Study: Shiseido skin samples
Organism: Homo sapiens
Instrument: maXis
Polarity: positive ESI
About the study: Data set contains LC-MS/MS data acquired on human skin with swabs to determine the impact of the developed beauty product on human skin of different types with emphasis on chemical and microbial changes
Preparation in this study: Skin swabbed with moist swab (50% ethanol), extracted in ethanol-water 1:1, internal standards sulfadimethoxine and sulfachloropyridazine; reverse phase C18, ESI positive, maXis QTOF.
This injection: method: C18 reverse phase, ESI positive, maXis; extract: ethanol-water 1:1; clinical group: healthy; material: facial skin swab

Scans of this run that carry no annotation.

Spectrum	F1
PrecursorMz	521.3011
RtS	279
m/z, height
519.329, 100
103.075, 81
147.100, 68
117.091, 58
518.822, 58
507.497, 52
518.300, 39
177.110, 26
508.007, 24
161.115, 21
519.013, 20
285.165, 19
133.083, 19
516.506, 18
202.114, 17
451.489, 16
411.300, 15
359.210, 15
498.484, 14
104.076, 14
311.214, 14
89.063, 13

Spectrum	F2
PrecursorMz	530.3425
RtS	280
m/z, height
133.085, 100
177.111, 71
103.074, 66
147.097, 60
528.317, 53
161.118, 39
191.129, 39
117.088, 28
101.057, 26
381.244, 22
221.137, 21
175.132, 21
227.123, 19
175.059, 19
504.922, 18
235.158, 18
483.895, 18
205.156, 17
115.073, 16
129.090, 16
202.115, 16
121.082, 15

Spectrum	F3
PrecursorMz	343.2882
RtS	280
m/z, height
240.231, 100
241.234, 15

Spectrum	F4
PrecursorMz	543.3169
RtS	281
m/z, height
103.076, 100
540.850, 65
147.100, 49
117.090, 48
540.315, 37
541.347, 33
133.087, 27
131.103, 26
180.106, 22
177.116, 20
221.134, 19
161.112, 17
297.186, 16
253.177, 15
373.215, 15
250.178, 14
158.094, 14
263.184, 13
461.264, 13
533.562, 12
213.109, 11
319.700, 11

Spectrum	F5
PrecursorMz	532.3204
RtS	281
m/z, height
103.075, 100
117.088, 54
133.087, 41
89.058, 35
147.107, 27
177.108, 19
337.222, 17
498.485, 16
147.010, 13
273.132, 13
309.189, 13
104.076, 13
161.120, 12
331.737, 12
460.952, 12
441.995, 11
419.843, 11
509.291, 11
439.480, 11
101.057, 10
148.108, 10
296.218, 10

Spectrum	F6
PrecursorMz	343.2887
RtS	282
m/z, height
240.231, 100
241.237, 17
226.216, 7

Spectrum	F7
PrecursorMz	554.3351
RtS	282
m/z, height
147.101, 100
103.075, 89
117.088, 74
133.086, 60
411.260, 38
177.115, 37
191.125, 34
552.333, 32
251.119, 31
187.121, 30
129.086, 29
273.201, 27
352.889, 27
405.333, 26
89.059, 24
164.122, 24
219.005, 23
221.167, 23
259.090, 22
359.911, 22
447.761, 22
175.095, 21

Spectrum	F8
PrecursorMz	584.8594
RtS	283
m/z, height
177.110, 100
147.102, 99
584.863, 99
133.087, 94
117.089, 89
103.075, 88
89.060, 63
191.127, 55
582.892, 50
417.243, 41
151.082, 36
499.215, 30
535.302, 30
253.153, 30
336.150, 28
267.179, 26
216.133, 26
565.309, 26
355.233, 26
144.108, 26
567.988, 26
337.185, 25

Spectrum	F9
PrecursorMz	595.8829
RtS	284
m/z, height
594.357, 100
593.357, 96
147.103, 78
117.089, 61
177.117, 51
103.073, 46
123.046, 30
553.344, 29
359.883, 28
87.043, 26
456.938, 26
191.128, 26
414.273, 25
224.131, 24
237.144, 23
229.165, 23
184.130, 23
593.288, 22
263.180, 22
290.184, 22
580.588, 22
158.092, 22

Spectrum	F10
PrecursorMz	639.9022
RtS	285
m/z, height
638.383, 100
117.090, 65
637.374, 64
87.043, 42
133.084, 33
487.455, 31
177.111, 30
488.326, 30
548.280, 25
105.055, 24
518.114, 24
530.818, 23
223.152, 21
117.056, 20
307.214, 20
401.992, 20
607.378, 20
178.110, 19
618.489, 19
265.175, 18
201.105, 18
457.274, 17

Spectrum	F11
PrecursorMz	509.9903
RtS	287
m/z, height
507.489, 100
103.074, 53
498.492, 42
451.501, 29
133.088, 27
89.058, 26
444.447, 26
221.140, 25
507.315, 25
498.987, 23
508.475, 18
209.114, 18
177.113, 17
261.878, 17
223.894, 16
393.197, 15
228.919, 15
476.472, 15
285.178, 14
440.677, 14
473.256, 14
418.111, 13

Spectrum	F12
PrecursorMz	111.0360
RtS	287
m/z, height
88.023, 100
108.020, 87
87.003, 85
79.018, 83
92.938, 48

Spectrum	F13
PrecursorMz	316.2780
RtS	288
m/z, height
280.262, 100
298.271, 27
281.268, 25
316.281, 20
263.231, 10
278.241, 9
250.251, 9
257.072, 8
120.082, 7
181.053, 7
191.175, 7
197.189, 6
248.939, 6
86.057, 5
281.236, 5
214.217, 5
269.878, 5
150.061, 4
195.177, 4
109.101, 4
219.118, 4
243.130, 4

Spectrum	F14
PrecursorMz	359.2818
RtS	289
m/z, height
226.215, 100
227.216, 11
254.248, 10
240.231, 9
235.857, 5
338.677, 4
324.663, 4

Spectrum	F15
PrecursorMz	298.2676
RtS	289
m/z, height
280.265, 100
298.272, 34
281.266, 15
262.255, 12
278.246, 12
250.254, 11
181.123, 10
279.189, 9
225.131, 8
239.053, 8
260.233, 7
263.234, 7
210.156, 7
274.885, 6
218.156, 6
251.258, 6
281.331, 5
236.239, 5
184.987, 5

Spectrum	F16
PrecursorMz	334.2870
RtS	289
m/z, height
316.283, 100
120.063, 46
298.270, 32
280.253, 27
280.282, 26
251.108, 20
137.054, 18
230.119, 15
164.074, 14
299.299, 14
89.064, 13
135.002, 13
99.044, 13
182.045, 13
109.099, 12
305.925, 12
251.240, 11
317.284, 10
313.151, 10
238.219, 10
315.353, 10
315.163, 10

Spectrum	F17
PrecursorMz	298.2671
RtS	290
m/z, height
280.266, 100
298.269, 36
261.923, 28
226.221, 22
262.952, 21
202.046, 20
109.063, 19
137.099, 19
107.085, 19
126.083, 17
191.175, 17
240.204, 17
235.095, 16
237.093, 15
245.224, 14
226.010, 13
243.111, 13
177.064, 13
110.102, 12
161.131, 10
281.261, 9
209.094, 8

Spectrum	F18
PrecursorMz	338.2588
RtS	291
m/z, height
248.083, 100
306.898, 79
213.935, 70
118.095, 66
309.173, 65
137.128, 58
195.135, 52
336.223, 51
140.037, 50
197.082, 42
263.007, 41
101.059, 38
325.191, 30
310.836, 26
135.097, 23
335.851, 19
225.135, 17
319.231, 13

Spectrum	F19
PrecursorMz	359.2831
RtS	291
m/z, height
226.214, 100
254.245, 16
287.084, 8
175.080, 6
295.198, 6
188.916, 6
211.090, 6
328.185, 6
263.135, 5
123.117, 5
227.218, 5
292.107, 5
260.910, 5
327.023, 5

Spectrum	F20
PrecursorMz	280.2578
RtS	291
m/z, height
280.256, 100
213.106, 39
250.256, 29
269.917, 29
230.932, 28
220.072, 28
253.900, 28
182.015, 24
178.117, 22
112.073, 21
123.118, 20
223.090, 19
245.236, 19
263.259, 19
263.000, 18
245.184, 17
278.250, 16
94.952, 5

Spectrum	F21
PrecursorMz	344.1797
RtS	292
m/z, height
162.019, 100
240.230, 22
163.021, 4

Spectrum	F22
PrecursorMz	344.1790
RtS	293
m/z, height
162.019, 100
240.230, 12
163.019, 9
164.016, 4

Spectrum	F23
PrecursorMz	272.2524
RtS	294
m/z, height
254.247, 100
272.256, 31
255.249, 17
219.219, 4
183.171, 4

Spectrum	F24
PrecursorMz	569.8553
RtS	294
m/z, height
117.091, 100
133.087, 88
103.075, 74
147.101, 59
177.111, 46
89.058, 22
161.114, 22
567.368, 21
191.130, 19
175.133, 18
535.666, 16
221.138, 16
555.991, 16
131.114, 14
249.166, 14
325.093, 14
204.139, 13
309.196, 13
239.158, 12
356.653, 12
303.678, 12
484.285, 12

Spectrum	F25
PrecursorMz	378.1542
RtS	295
m/z, height
360.148, 100
361.155, 24
372.186, 6
263.125, 5
83.048, 5
300.179, 5
373.350, 5
284.199, 4
360.416, 4
163.071, 4
235.090, 4
240.235, 4

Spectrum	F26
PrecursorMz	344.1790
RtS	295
m/z, height
162.019, 100
240.234, 20
163.022, 6
226.222, 5

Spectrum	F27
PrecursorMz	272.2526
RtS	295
m/z, height
254.247, 100
255.248, 25
236.236, 13
133.070, 13
219.208, 13
224.233, 12
183.173, 9
228.081, 8
240.091, 8
237.242, 7
122.106, 6
213.234, 6
171.119, 5
254.982, 4

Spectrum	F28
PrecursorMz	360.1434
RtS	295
m/z, height
226.215, 100
261.216, 17
358.193, 17
331.219, 16
99.044, 15
264.259, 15
315.264, 14
157.069, 14
358.301, 14
358.137, 11
213.161, 11
246.875, 11
237.099, 11
263.149, 11
270.915, 10
322.268, 10
341.245, 10
159.079, 10
173.007, 10
357.190, 9
255.247, 9
358.266, 9

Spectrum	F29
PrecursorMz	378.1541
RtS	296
m/z, height
360.152, 100
362.152, 13
361.144, 10
349.933, 8
325.132, 8
213.147, 8
361.171, 7
231.998, 6
360.416, 6
201.036, 6
266.188, 6
285.311, 5
344.172, 5
262.107, 5
246.007, 5
361.287, 5
260.171, 5
123.037, 5
177.977, 5
284.190, 5
303.089, 5
359.162, 4

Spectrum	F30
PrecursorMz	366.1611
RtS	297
m/z, height
263.081, 100
338.187, 80
186.038, 67
348.267, 65
117.048, 63
197.112, 54
124.045, 54
313.152, 50
189.111, 48
351.201, 48
227.077, 45
360.147, 44
239.132, 42
350.173, 40
316.100, 39
207.097, 36
287.065, 35
173.082, 33
331.212, 33
183.098, 31
223.009, 27
234.246, 13
